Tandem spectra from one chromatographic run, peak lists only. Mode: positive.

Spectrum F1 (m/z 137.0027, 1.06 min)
strong (>30%): 97.9942 106.9990 116.0050
medium (5-30%): 89.8872 89.9790 98.9911 100.0047 105.9791 108.0229 114.9875 118.0005 123.9888 129.0171 134.9231

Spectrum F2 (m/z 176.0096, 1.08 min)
strong (>30%): 97.9938 106.9997 116.0043 137.0013 146.0056
medium (5-30%): 91.9843 98.9928 101.0034 107.9988 108.9931 117.0038 137.9985 138.9953 147.0052

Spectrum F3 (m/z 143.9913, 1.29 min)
strong (>30%): 97.9953 105.9799 106.9992 114.9855 116.0059
medium (5-30%): 104.9843 113.9859 115.0636 116.9087 123.9897 132.9185 134.9176 134.9732 137.0018

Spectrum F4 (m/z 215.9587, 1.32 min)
strong (>30%): 137.0011 137.9993 146.0069 176.0089
medium (5-30%): 97.9950 99.0081 99.9918 107.0007 108.9923 116.9990 136.9713 138.9955 147.0045 177.0070

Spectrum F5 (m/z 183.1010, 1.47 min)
strong (>30%): 105.9807 114.9859 134.9198 144.9865
medium (5-30%): 97.9644 101.0032 115.9812 116.9104 123.9908 134.9534 137.9816 141.9573 150.9496 167.9538

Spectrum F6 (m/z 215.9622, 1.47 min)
strong (>30%): 97.9939 106.9981 137.0000 137.9990 146.0069 176.0085
medium (5-30%): 98.9941 116.0046 138.9969 147.0045 157.0436 158.0553 177.0067 193.9572

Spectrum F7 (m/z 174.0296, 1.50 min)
strong (>30%): 97.9933 107.0002 137.0007 146.0070
medium (5-30%): 98.9942 116.0044 137.1693 138.0012 147.0067
weak (<5%): 90.9906 119.9978 134.8252 146.0688 154.0576

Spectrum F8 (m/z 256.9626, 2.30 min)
strong (>30%): 134.9565 178.9461
medium (5-30%): 146.0063 176.9515 179.9603 180.9405 186.9891 196.9572 197.1143 211.0987 219.0995 256.9641
weak (<5%): 150.9456 158.9700

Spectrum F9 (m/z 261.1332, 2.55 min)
strong (>30%): 219.0972 261.1302
medium (5-30%): 107.9670 137.0574 178.9448 180.9446 183.0411 212.0760 214.0708 220.1024 237.1106 259.1678
weak (<5%): 116.0048 259.0460

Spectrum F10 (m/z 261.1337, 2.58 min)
strong (>30%): 261.1312
medium (5-30%): 139.0522 149.9452 153.0440 161.0873 162.9722 163.0662 178.9509 184.0290 195.0342 215.0631 219.0975 220.0994 237.1122

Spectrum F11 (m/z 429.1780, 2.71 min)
strong (>30%): 429.1730
medium (5-30%): 155.0709 157.0376 213.0736 213.1003 217.1052 223.0988 233.0499 235.0706 235.1001 254.1120 334.1355 353.6540 378.1796

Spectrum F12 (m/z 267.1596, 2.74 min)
strong (>30%): 135.0800 167.1140 207.1006 249.1450 265.1416
medium (5-30%): 74.0388 107.0713 134.1119 149.0923 151.0715 189.0658 228.1119 251.0334 265.1006

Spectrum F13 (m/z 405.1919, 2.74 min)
strong (>30%): 209.1141
medium (5-30%): 127.0375 173.0368 211.0933 218.0826 256.0977 282.1010 299.1518 300.1474 343.1892 385.1706 389.2239 390.1850 403.1763

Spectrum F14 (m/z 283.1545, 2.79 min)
strong (>30%): 283.1512
medium (5-30%): 179.1093 186.0903 199.0665 207.0999 209.0837 221.1173 223.0867 249.1115 263.1646 265.1398 267.1201 281.1033 281.1370

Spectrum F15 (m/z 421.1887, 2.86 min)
strong (>30%): 155.0695 175.0734 189.0670 197.1178 217.1090 287.0895 289.1008 291.1169 375.1862 389.1688 390.1566 419.1657 419.2203 419.2433

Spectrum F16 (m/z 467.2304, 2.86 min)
strong (>30%): 465.2084 467.2239
medium (5-30%): 211.0800 251.1315 283.1152 293.1320 297.1287 337.1253 353.1577 371.1913 437.2089 449.2151 465.1747 465.2448

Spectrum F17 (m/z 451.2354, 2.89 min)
strong (>30%): 449.2175 451.2298
medium (5-30%): 161.0619 175.0705 217.1058 225.1785 265.1062 267.1229 319.1500 321.1263 329.1375 377.0812 405.2384 431.1404

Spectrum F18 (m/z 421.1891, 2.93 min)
strong (>30%): 289.1049 389.1581 419.2392
medium (5-30%): 136.0111 193.0810 239.1188 301.1000 340.1250 345.1718 365.1883 387.1396 388.1815 418.2279 419.1646

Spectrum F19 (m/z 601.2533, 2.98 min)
strong (>30%): 601.2463
medium (5-30%): 155.0693 213.0746 214.0752 217.1066 218.1208 385.1466 411.1615
weak (<5%): 199.0940 239.0850 305.1357 329.1703 359.1493 389.1818

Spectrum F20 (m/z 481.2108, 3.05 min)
strong (>30%): 449.1790 479.2637
medium (5-30%): 145.1012 173.1286 195.0992 209.9974 219.1393 229.1263 249.1165 279.1375 365.1548 435.2067 436.1979 461.1953

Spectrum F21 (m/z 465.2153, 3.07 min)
strong (>30%): 149.0959 227.1404 252.1619 257.1150 281.0892 326.2002 333.1351 387.1771 412.2831 419.2039 420.1186 430.2907 463.2298 463.2624

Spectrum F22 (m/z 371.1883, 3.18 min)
strong (>30%): 185.0968 185.1326 189.0895 197.0962 255.1748 277.1752 287.1609 289.1778 291.1960 371.1855
medium (5-30%): 137.0573 163.1126 239.1660 369.1753

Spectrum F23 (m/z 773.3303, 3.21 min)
strong (>30%): 773.3197
medium (5-30%): 385.1473 411.1621 557.2206
weak (<5%): 213.0757 363.1786 421.2575 431.2062 433.2173 435.2327 447.2050 449.2163 451.2257 583.2352

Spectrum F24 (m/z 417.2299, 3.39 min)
strong (>30%): 415.2061 417.2258
medium (5-30%): 137.0566 139.0731 142.0787 151.0767 163.0584 221.1529 228.0877 245.1837 342.1813 358.6982 362.1669 415.2616

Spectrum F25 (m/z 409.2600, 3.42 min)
strong (>30%): 409.2545
medium (5-30%): 117.0703 191.1031 199.1496 223.1306 238.1483 295.1576 311.1630 363.1843 370.2371 406.2615 407.1970 407.2132 407.2382

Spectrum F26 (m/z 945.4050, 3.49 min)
strong (>30%): 945.3914
medium (5-30%): 367.1312 411.1642 419.2370 513.3170 557.2169 729.2968 755.3042 756.2981
weak (<5%): 267.0932 379.2482 385.1460 514.3231 583.2349

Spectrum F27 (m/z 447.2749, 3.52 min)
strong (>30%): 445.2574 447.2691
medium (5-30%): 105.0678 179.1079 187.1093 199.1441 211.0656 319.1977 331.2291 361.1677 413.1564 426.3596 428.1846 445.1837

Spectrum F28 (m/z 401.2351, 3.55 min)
strong (>30%): 145.1033 152.9503 195.1063 248.1000 317.1443 323.1865 325.2191 339.1601 399.2098 399.2547
medium (5-30%): 148.1180 233.1532 235.1724 361.2093

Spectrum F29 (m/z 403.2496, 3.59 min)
strong (>30%): 401.2295 401.2710
medium (5-30%): 109.0678 109.0996 131.0857 133.1089 137.0606 207.1028 317.1350 319.1656 329.1230 369.2407 392.2254 400.2114

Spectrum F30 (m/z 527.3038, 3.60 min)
strong (>30%): 467.2786 527.2972
medium (5-30%): 143.1155 164.0765 235.1141 383.7188 433.2277 468.2838 490.3167 509.2855 511.2980 513.3176 524.2951 525.2916

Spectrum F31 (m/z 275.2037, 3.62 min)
strong (>30%): 238.1208 275.2004
medium (5-30%): 105.0686 117.0654 129.0733 131.0833 133.1023 135.0779 137.0595 147.1160 161.1275 239.1193 251.0976 273.1436

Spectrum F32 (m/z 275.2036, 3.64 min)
strong (>30%): 238.1233 275.2009
medium (5-30%): 109.1010 133.0628 133.0994 134.9823 135.0813 135.1140 145.1052 157.1012 173.1293 208.1165 220.1104 273.1789

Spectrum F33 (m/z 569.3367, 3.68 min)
strong (>30%): 569.3298
medium (5-30%): 216.1120 287.1263 289.1788 305.1744 354.2306 453.2978 454.2998 471.3034 491.3433 495.3128
weak (<5%): 186.0722 527.8101 567.3655

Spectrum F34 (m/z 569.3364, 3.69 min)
strong (>30%): 569.3286
medium (5-30%): 287.1321 305.1398 435.2929 567.2981
weak (<5%): 289.1782 290.1736 303.1198 333.1610 412.2292 453.2982 454.3126 485.1826 564.0199

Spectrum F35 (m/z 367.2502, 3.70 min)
strong (>30%): 289.1761
medium (5-30%): 121.1033 249.1821 273.1902 274.1582 281.1255 290.1805 298.1163 335.1365 338.0499 349.1590 365.1855 365.2277 365.2670

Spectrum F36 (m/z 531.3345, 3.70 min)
strong (>30%): 149.0592 390.1429 498.3171 499.3479 513.3171 514.3203 528.3065 529.3096
medium (5-30%): 285.0955 313.2145 377.1892 378.2645 528.2757 528.2883

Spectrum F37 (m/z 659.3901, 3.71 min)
strong (>30%): 251.0956 333.2002 349.1665 351.2269 657.3602 659.3812
medium (5-30%): 159.1159 251.1383 255.0894 267.0915 331.1820 347.1513 347.1817 349.1961

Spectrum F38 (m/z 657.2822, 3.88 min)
strong (>30%): 195.0610 206.1186 281.1006 295.1135 299.1075 301.1030 335.2175 349.1981 367.1330 373.1975 375.2127 377.2255 385.1484 471.1714

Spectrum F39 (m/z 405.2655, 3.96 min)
strong (>30%): 331.1861 403.2455 405.2608
medium (5-30%): 137.0625 143.0822 147.0879 183.1166 185.1029 225.0500 255.1843 265.0477 279.0885 329.1655 347.1509

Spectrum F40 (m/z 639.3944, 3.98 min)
strong (>30%): 331.1883
medium (5-30%): 332.1904 335.2195
weak (<5%): 333.1956

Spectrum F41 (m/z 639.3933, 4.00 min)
strong (>30%): 331.1885 335.2162
medium (5-30%): 295.2195 332.1898 333.1976 375.2092
weak (<5%): 135.1153 155.0817 171.0812 240.1549 369.1538 373.1952 389.2273 460.7342

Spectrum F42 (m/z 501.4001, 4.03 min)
strong (>30%): 465.3703 501.3927
medium (5-30%): 105.0681 121.0962 135.1139 147.1167 159.1136 161.1354 231.2045 421.2770 447.3676 466.3759 483.3790 499.3369

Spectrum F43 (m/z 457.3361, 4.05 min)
strong (>30%): 439.3171 441.3335 455.3096 457.3320
medium (5-30%): 147.1194 161.1334 185.0953 231.1403 293.1934 313.2122 323.2371 422.3081 423.3262 440.3203

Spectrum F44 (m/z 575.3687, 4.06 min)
strong (>30%): 289.1469 307.1585 308.1573 325.1660
medium (5-30%): 135.0492 201.1543 263.1007 290.1521 291.1922 335.2191 495.2872 499.3394 539.3397 557.3514

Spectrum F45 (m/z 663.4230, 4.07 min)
strong (>30%): 237.0772 251.0937 267.0848 268.0904 269.1039 285.1015 333.1720 335.2166 351.1858 353.1661 369.1929
medium (5-30%): 366.1755 397.2288 399.2102

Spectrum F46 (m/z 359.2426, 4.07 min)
strong (>30%): 359.2388
medium (5-30%): 133.1010 141.0728 177.1304 185.1270 227.1748 343.2199 357.1990
weak (<5%): 113.0971 143.1059 194.1289 275.1269 315.1912 315.2309

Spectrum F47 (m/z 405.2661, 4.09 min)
strong (>30%): 403.2450 405.2604
medium (5-30%): 331.1864
weak (<5%): 402.2383

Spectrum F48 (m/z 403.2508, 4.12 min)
strong (>30%): 403.2460
medium (5-30%): 401.2302
weak (<5%): 107.0494 107.0850 121.0660 147.1167 157.1000 187.1112 223.1745 251.1309 303.2305 360.2213 385.2434 401.1618

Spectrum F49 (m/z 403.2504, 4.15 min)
strong (>30%): 403.2449
medium (5-30%): 401.2297
weak (<5%): 223.0986 305.2304 313.1778 313.2236 325.1524 345.1124 346.1236 347.1523 359.2173 363.1232 387.2534 401.1834

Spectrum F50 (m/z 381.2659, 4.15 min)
strong (>30%): 143.0692 187.1496 345.2440 363.2559 364.2847 379.2452
medium (5-30%): 121.0617 145.0673 159.0811 245.1894 273.1842 274.1823 281.1843 365.2561

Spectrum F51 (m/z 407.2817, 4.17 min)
strong (>30%): 331.1873
medium (5-30%): 332.1898 405.2616 407.2764

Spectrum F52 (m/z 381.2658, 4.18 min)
strong (>30%): 109.0657 115.0378 115.0741 175.1111 205.1570 287.1339 323.1925 333.1658 361.2434 363.2512 364.2868 379.2038 379.2441 379.2859

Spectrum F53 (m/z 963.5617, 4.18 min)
strong (>30%): 347.1531 365.1635 655.3517 656.3524
medium (5-30%): 329.1418 348.1549 353.1705 657.3556
weak (<5%): 330.1458 351.1455 366.1659 367.1656 658.3651 661.3675

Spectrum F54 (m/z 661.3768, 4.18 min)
strong (>30%): 349.1978 350.2001 351.2124 353.1687
medium (5-30%): 291.1965 331.1894 333.1678 334.2350 352.2172 354.1740 623.3532 641.3632 642.3647
weak (<5%): 355.1788

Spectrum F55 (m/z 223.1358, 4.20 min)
strong (>30%): 223.1332
medium (5-30%): 114.0197 116.9433 159.0818 165.0850 174.0828 176.0750 177.0336 177.1254 183.0931 192.0906 196.0034 205.1186 208.1725

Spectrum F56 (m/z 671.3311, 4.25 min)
strong (>30%): 349.1981 363.2131
medium (5-30%): 265.0503 345.1123 346.1124 359.2202 361.2343 363.1251 364.1275 364.2183 365.1723 365.2231 405.2614 407.2757

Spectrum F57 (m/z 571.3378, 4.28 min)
strong (>30%): 289.1765 305.1422 323.1515
medium (5-30%): 153.0611 173.0917 247.1698 287.1308 300.0025 306.1452 324.1556 341.1643 342.1686 367.3095 569.3018

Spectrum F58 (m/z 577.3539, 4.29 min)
strong (>30%): 311.1580
medium (5-30%): 267.1948 278.2443 312.1616 557.3403
weak (<5%): 131.0860 137.0969 249.1789 268.1950 305.1527 309.1311 383.1498 558.3403 575.3154

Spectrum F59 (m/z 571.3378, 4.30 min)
strong (>30%): 305.1434 323.1526 571.3294
medium (5-30%): 267.1971 269.1205 289.1743 290.1806 306.1452 307.1883 324.1560 341.1669 442.2432 495.3005 569.3062

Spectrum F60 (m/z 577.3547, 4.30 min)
strong (>30%): 311.1588
medium (5-30%): 267.1927 289.1760 312.1650 557.3398 558.3406
weak (<5%): 148.1182 277.2140 278.2438 293.2096 308.1908 316.2246 575.3173 575.3529

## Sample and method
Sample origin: Cyanobacteria
MS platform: maXis
Preparation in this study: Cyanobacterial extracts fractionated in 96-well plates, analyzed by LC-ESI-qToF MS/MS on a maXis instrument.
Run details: method: LC-ESI-qToF MS/MS, maXis
Study: Cyanobacteria
